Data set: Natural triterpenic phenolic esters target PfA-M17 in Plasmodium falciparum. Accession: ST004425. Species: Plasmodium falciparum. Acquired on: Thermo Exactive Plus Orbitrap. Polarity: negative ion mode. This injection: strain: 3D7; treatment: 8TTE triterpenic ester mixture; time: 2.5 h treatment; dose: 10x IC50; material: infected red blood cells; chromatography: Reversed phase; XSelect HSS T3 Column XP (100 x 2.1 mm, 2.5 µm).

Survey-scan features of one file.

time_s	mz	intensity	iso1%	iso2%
1155	345.238	1.2e6	-	-
1155	661.562	1.2e6	39	-
1155	702.515	1.1e6	41	-
1155	697.536	1.0e6	48	-
1155	575.416	9.5e5	33	-
1155	401.264	8.5e5	-	-
1155	663.469	7.4e5	47	-
1155	308.186	6.6e5	-	-
1155	541.457	6.4e5	-	-
1155	258.206	6.4e5	-	-
1155	510.389	6.2e5	-	-
1155	337.213	6.0e5	-	-
1155	418.314	5.9e5	-	-
1155	333.194	5.9e5	-	-
1155	347.209	5.1e5	-	-
1155	308.222	4.3e5	-	-
1156	373.269	4.6e6	22	-
1156	384.241	1.8e6	25	41
1156	581.488	1.2e6	40	-
1156	351.228	1.0e6	-	-
1156	304.168	9.1e5	-	-
1156	311.197	7.1e5	-	-
1156	593.488	6.4e5	-	-
1156	331.238	6.3e5	-	-
1156	410.290	6.2e5	-	-
1156	405.251	5.4e5	-	-
1156	605.463	4.1e5	-	-
1156	593.415	2.1e6	32	-
1156	329.196	1.5e6	-	-
1156	495.343	6.7e5	-	-
1156	400.288	4.8e5	-	-
1156	340.231	4.5e5	-	-
1157	636.457	4.3e6	40	-
1157	429.295	3.1e6	24	-
1157	631.478	1.4e6	40	-
1157	269.175	1.1e6	-	-
1157	561.389	6.1e5	-	-
1157	625.514	3.1e6	37	-
1157	567.400	1.8e6	32	-
1157	609.410	8.0e5	-	-
1157	279.232	7.5e5	-	-
1157	551.441	6.7e5	-	-
1157	682.499	4.3e5	-	-
1158	424.306	4.6e6	26	-
1158	276.160	4.5e6	16	-
1158	582.447	3.1e6	-	-
1158	559.373	3.1e6	33	-
1158	358.222	2.5e6	17	-
1158	523.374	1.2e6	-	-
1158	567.436	1.2e6	28	-
1158	603.436	1.1e6	37	-
1158	253.168	8.8e5	-	-
1158	583.467	8.5e5	29	-
1158	450.321	6.7e5	-	-
1158	497.395	6.5e5	-	-
1158	440.300	5.9e5	-	-
1158	322.274	5.5e5	-	-
1158	522.342	5.1e5	-	-
1158	512.358	4.9e5	-	-
1158	438.285	4.8e5	-	-
1158	537.389	3.9e6	33	-
1158	269.186	2.2e6	16	-
1158	581.416	1.9e6	35	-
1158	567.472	1.9e6	31	-
1158	442.316	1.3e6	33	-
1158	400.233	1.2e6	-	-
1158	372.238	1.2e6	20	-
1158	293.223	9.1e5	-	-
1158	456.295	8.1e5	29	-
1158	395.254	7.4e5	-	-
1158	368.290	7.1e5	-	-
1158	569.416	6.6e5	-	-
1158	428.300	4.5e5	-	-
1158	403.259	4.4e5	-	-
1159	386.254	1.1e6	-	-
1159	535.374	4.7e5	-	-
1159	553.421	2.5e6	30	-
1159	316.248	2.1e6	20	-
1159	583.431	2.0e6	37	-
1159	666.468	1.2e6	35	-
1159	578.415	1.1e6	35	-
1159	583.450	1.1e6	-	-
1159	256.227	6.6e5	-	-
1159	302.233	6.1e5	-	-
1159	551.405	6.0e5	-	-
1160	520.363	1.8e6	35	-
1160	563.405	1.5e6	37	-
1160	611.426	6.1e5	-	-
1161	266.212	4.1e6	20	-
1161	270.207	3.9e6	17	-
1161	293.186	1.4e6	-	-
1161	389.257	1.0e6	-	-
1161	333.218	9.7e5	-	-
1161	496.363	6.1e5	-	-
1161	357.191	5.8e5	-	-
1161	291.171	5.5e5	-	-
1161	267.207	5.0e5	-	-
1161	409.306	4.8e5	-	-
1161	499.374	2.6e6	30	-
1161	509.394	1.6e6	28	-
1161	577.432	1.1e6	34	-
1161	437.337	9.6e5	-	-
1161	350.280	8.3e5	-	-
1161	395.326	6.6e5	-	-
1161	493.363	6.4e5	-	-
1161	526.421	6.2e5	-	-
1161	503.369	5.1e5	-	-
1161	386.217	5.1e5	-	-
1161	481.363	4.9e5	-	-
1161	484.411	4.8e5	-	-
1161	566.415	4.7e5	-	-
1161	303.196	4.3e5	-	-
1161	411.249	4.3e5	-	-
1162	524.405	3.8e6	32	-
1162	304.193	2.1e6	-	-
1162	327.228	2.0e6	18	-
1162	328.248	1.7e6	19	-
1162	543.400	1.5e6	35	-
1162	425.265	1.5e6	22	-
1162	511.374	1.1e6	28	-
1162	388.269	8.9e5	-	-
1162	302.188	8.2e5	-	-
1162	382.222	7.7e5	-	-
1162	471.343	6.6e5	-	-
1162	351.204	6.6e5	-	-
1162	508.374	6.1e5	-	-
1162	480.343	6.0e5	-	-
1162	483.379	5.8e5	-	-
1162	348.199	4.9e5	-	-
1162	288.217	2.6e6	16	-
1162	317.199	2.4e6	16	40
1162	369.274	1.9e6	22	-
1162	498.390	1.2e6	36	-
1162	352.212	9.7e5	-	-
1162	322.201	8.8e5	-	-
1162	409.342	6.7e5	-	-
1162	510.390	6.7e5	-	-
1162	336.194	6.0e5	-	-
1162	508.410	5.0e5	-	-
1162	517.384	4.3e5	-	-
1163	294.218	4.0e6	17	-
1163	363.228	2.1e6	25	-
1163	391.272	6.2e5	-	-
1163	367.223	5.4e5	-	-
1163	301.204	4.7e5	-	-
1163	250.144	4.3e5	-	-
1163	356.199	4.1e5	-	-
1163	325.249	1.9e6	20	-
1163	367.244	6.4e5	-	-
1163	268.155	4.4e5	-	-
1164	609.519	3.4e6	37	-
1164	608.536	2.5e6	39	-
1164	415.316	2.4e6	25	-
1164	627.530	1.5e6	32	-
1164	649.489	9.2e5	-	-
1164	326.314	7.0e5	-	-
1164	543.473	5.7e5	-	-
1164	569.488	5.4e5	-	-
1164	349.212	5.0e5	-	-
1164	432.329	4.8e5	-	-
1164	668.484	1.3e6	47	-
1164	647.535	1.0e6	36	-
1164	576.400	8.0e5	35	-
1164	656.484	7.3e5	38	-
1164	592.540	6.6e5	-	-
1164	683.494	6.3e5	-	-
1164	682.462	4.2e5	-	-
1164	554.488	4.2e5	-	-
1164	721.509	4.2e5	-	-
1165	373.233	1.8e6	18	-
1165	723.562	1.2e6	40	-
1165	652.490	1.1e6	40	-
1165	663.468	9.1e5	35	-
1165	362.282	9.1e5	-	-
1165	721.546	8.5e5	45	-
1165	624.530	8.4e5	39	-
1165	688.488	7.0e5	-	-
1165	472.287	6.9e5	-	-
1165	403.236	6.5e5	-	-
1165	664.452	6.4e5	-	-
1165	716.532	5.9e5	-	-
1165	553.457	5.2e5	-	-
1165	640.525	4.8e5	-	-
1165	707.493	4.7e5	-	-
1166	387.326	4.4e6	18	89
1166	386.326	2.4e6	-	-
1166	694.572	1.1e6	46	-
1166	719.531	1.0e6	38	-
1166	402.338	9.5e5	-	-
1166	555.472	8.5e5	-	-
1166	690.504	6.4e5	-	-
1166	623.498	6.0e5	-	-
1166	543.223	5.9e5	-	-
1166	429.276	5.1e5	-	-
1166	537.462	4.9e5	-	-
1166	614.436	4.1e5	-	-
1166	667.500	4.6e6	37	8
1166	313.213	3.5e6	17	-
1166	357.275	3.2e6	24	-
1166	356.207	2.5e6	21	-
1166	583.504	1.6e6	38	-
1166	473.283	1.5e6	-	-
1166	611.535	9.3e5	42	-
1166	665.520	9.2e5	49	-
1166	692.483	8.8e5	-	-
1166	665.484	8.5e5	35	-
1166	610.551	6.2e5	-	-
1166	557.488	5.3e5	-	-
1166	408.308	5.2e5	-	-
1166	739.557	5.0e5	-	-
1166	413.337	4.9e5	-	-
1166	652.478	4.8e5	-	-
1166	269.222	4.8e5	-	-
1166	684.478	4.8e5	-	-
1166	336.290	4.5e5	-	-
1166	709.510	4.3e5	-	-
1166	485.431	4.3e5	-	-
1167	320.222	2.7e6	20	-
1167	593.525	2.4e6	35	-
1167	716.483	1.8e6	35	-
1167	527.478	1.7e6	30	-
1167	624.457	1.3e6	35	-
1167	634.478	1.1e6	37	-
1167	681.515	9.7e5	43	-
1167	662.582	9.7e5	48	-
1167	579.472	8.3e5	37	-
1167	691.498	5.6e5	-	-
1167	720.515	5.3e5	-	-
1167	626.546	5.1e5	-	-
1167	651.530	5.0e5	-	-
1167	597.520	4.9e5	-	-
1167	318.209	4.5e5	-	-
1167	650.545	4.5e5	-	-
1167	519.451	4.4e5	-	-
1167	681.478	4.4e5	-	-
1167	260.186	4.6e6	16	16
1167	408.238	2.1e6	23	-
1167	290.196	1.9e6	17	-
1167	607.504	7.3e5	35	-
1167	723.526	5.3e5	-	-
1167	678.468	5.1e5	-	-
1167	364.260	4.3e5	-	-
1167	707.530	4.1e5	-	-
1168	703.536	1.5e6	42	-
1168	336.217	1.2e6	-	-
1168	737.542	4.5e5	-	-
1168	325.201	2.6e6	19	-
1168	636.457	2.0e6	35	-
1168	595.504	1.8e6	37	-
1168	469.363	1.1e6	-	-
1168	294.170	1.1e6	-	-
1168	369.311	9.4e5	-	-
1168	525.389	9.0e5	-	-
1169	566.416	1.1e6	32	-
1169	384.274	8.3e5	-	-
1169	470.395	7.9e5	35	-
1169	499.374	6.9e5	-	-
1169	452.385	6.3e5	-	-
1169	617.415	6.3e5	-	-
1169	582.419	4.5e5	-	-
1169	634.441	4.5e5	-	-
1169	515.369	4.2e5	-	-
1169	622.478	4.1e5	-	-
1170	551.405	3.1e6	30	-
1170	567.400	2.4e6	33	-
1170	604.468	2.4e6	38	-
1170	568.431	2.2e6	33	-
1170	592.431	1.6e6	35	-
1170	535.410	1.5e6	36	-
1170	638.473	1.1e6	42	-
1170	620.425	1.1e6	41	-
1170	582.447	9.9e5	35	-
1170	622.441	8.8e5	35	-
1170	263.212	8.0e5	-	-
1170	354.264	7.6e5	-	-
1170	637.534	6.9e5	-	-
1170	355.296	6.8e5	-	-
1170	359.210	6.8e5	-	-
1170	569.416	6.4e5	-	-
1170	304.168	6.2e5	-	-
1170	495.343	6.1e5	-	-
1170	591.436	5.6e5	-	-
1170	620.462	4.9e5	-	-
1170	373.242	4.8e5	-	-
1170	557.415	4.4e5	-	-
1170	373.219	4.2e5	-	-
1170	435.285	3.3e6	25	-
1170	323.233	2.7e6	18	-
1170	265.192	2.1e6	16	-
1170	280.178	1.6e6	-	-
1170	360.219	1.5e6	-	-
1170	374.215	9.8e5	-	-
1170	404.226	6.8e5	-	-
1170	330.208	6.7e5	-	-
1170	618.446	6.7e5	-	-
1170	590.415	6.2e5	-	-
1170	564.400	5.8e5	-	-
1170	582.410	5.8e5	-	-
1170	624.493	5.3e5	-	-
1170	550.421	4.7e5	-	-
1170	606.410	4.6e5	-	-
1171	609.457	2.0e6	39	-
1171	597.410	7.0e5	-	-
1171	555.400	5.0e5	-	-
1171	552.400	4.5e5	-	-
1171	594.410	4.1e5	-	-
1171	279.159	3.5e6	18	-
1171	294.207	2.1e6	17	-
1171	265.180	6.3e5	-	-
1171	589.384	5.2e5	-	-
1171	356.262	4.7e5	-	-
1172	603.436	4.5e6	42	7
1172	286.202	3.0e6	19	-
1172	536.369	2.2e6	31	-
1172	409.270	1.9e6	25	-
1172	633.447	1.8e6	36	-
1172	598.442	7.9e5	-	-
1172	295.238	6.0e5	-	-
1172	636.530	2.0e6	-	-
1172	316.227	1.7e6	23	-
1172	349.249	1.6e6	25	-
1172	293.186	1.4e6	-	-
1172	422.290	1.3e6	-	-
1172	644.463	1.1e6	38	-
1172	619.431	9.1e5	-	-
1172	471.379	6.4e5	-	-
1172	469.327	4.3e5	-	-
1173	385.306	3.8e6	24	-
1173	370.214	1.9e6	28	38
1173	661.551	1.7e6	44	-
1173	453.369	9.4e5	-	-
1173	747.562	4.5e5	-	-
1173	669.484	4.5e5	-	-
1173	350.233	4.5e6	21	-
1173	318.228	2.0e6	21	-
1173	332.222	1.8e6	19	-
1173	410.254	1.3e6	23	-
1173	441.405	1.1e6	30	-
1173	275.128	4.5e5	-	-
1174	386.210	9.3e5	-	-
1174	258.207	6.0e5	-	-
1174	298.238	5.0e5	-	-
1175	278.175	3.6e6	19	-
1175	346.222	3.1e6	20	-
1175	371.254	2.4e6	-	-
1175	325.249	1.7e6	22	-
1175	316.248	1.5e6	-	-
1175	400.233	1.1e6	25	-
1175	322.238	1.1e6	-	-
1175	466.364	5.1e5	-	-
1175	677.545	5.0e5	-	-
1175	326.197	2.6e6	-	-
1175	335.210	1.7e6	-	-
1175	543.331	1.4e6	33	-
1175	306.207	1.1e6	-	-
1175	392.243	1.0e6	-	-
1175	357.227	9.0e5	-	-
1175	413.265	8.8e5	-	-
1175	343.223	8.4e5	-	-
1175	427.353	7.8e5	-	-
1175	549.390	7.4e5	-	-
1175	334.201	6.4e5	-	-
1175	364.212	6.4e5	-	-
1175	305.207	5.6e5	-	-
1175	283.202	4.9e5	-	-
1175	465.296	4.3e5	-	-
1176	329.244	4.2e6	18	-
1176	347.233	1.3e6	-	-
1176	285.125	1.0e6	-	-
1176	334.178	9.7e5	-	-
1176	361.225	6.3e5	-	-
1176	431.311	6.2e5	-	-
1176	497.358	5.4e5	-	-
1176	342.210	4.2e5	-	-
1176	358.259	3.1e6	16	-
1176	306.183	1.1e6	-	-
1176	341.196	9.6e5	-	-
1176	662.473	5.0e5	-	-
1176	377.244	4.6e5	-	-
1177	575.405	2.4e6	30	-
1177	316.168	2.3e6	17	35
1177	384.238	1.6e6	20	-
1177	594.447	1.2e6	34	-
1177	561.389	1.1e6	35	-
1177	580.431	8.9e5	36	-
1177	464.300	8.8e5	-	-
1177	507.342	8.2e5	-	-
1177	373.222	6.7e5	-	-
1177	477.332	5.0e5	-	-
1177	523.374	4.7e5	-	-
1177	407.267	4.4e5	-	-
1177	489.332	4.2e5	-	-
1177	563.405	3.4e6	32	-
1177	593.416	2.6e6	38	-
1177	521.358	2.6e6	30	-
1177	581.416	1.8e6	32	-
1177	403.259	1.4e6	27	-
1177	589.421	1.4e6	29	-
1177	389.244	1.4e6	24	21
1177	579.400	1.1e6	37	-
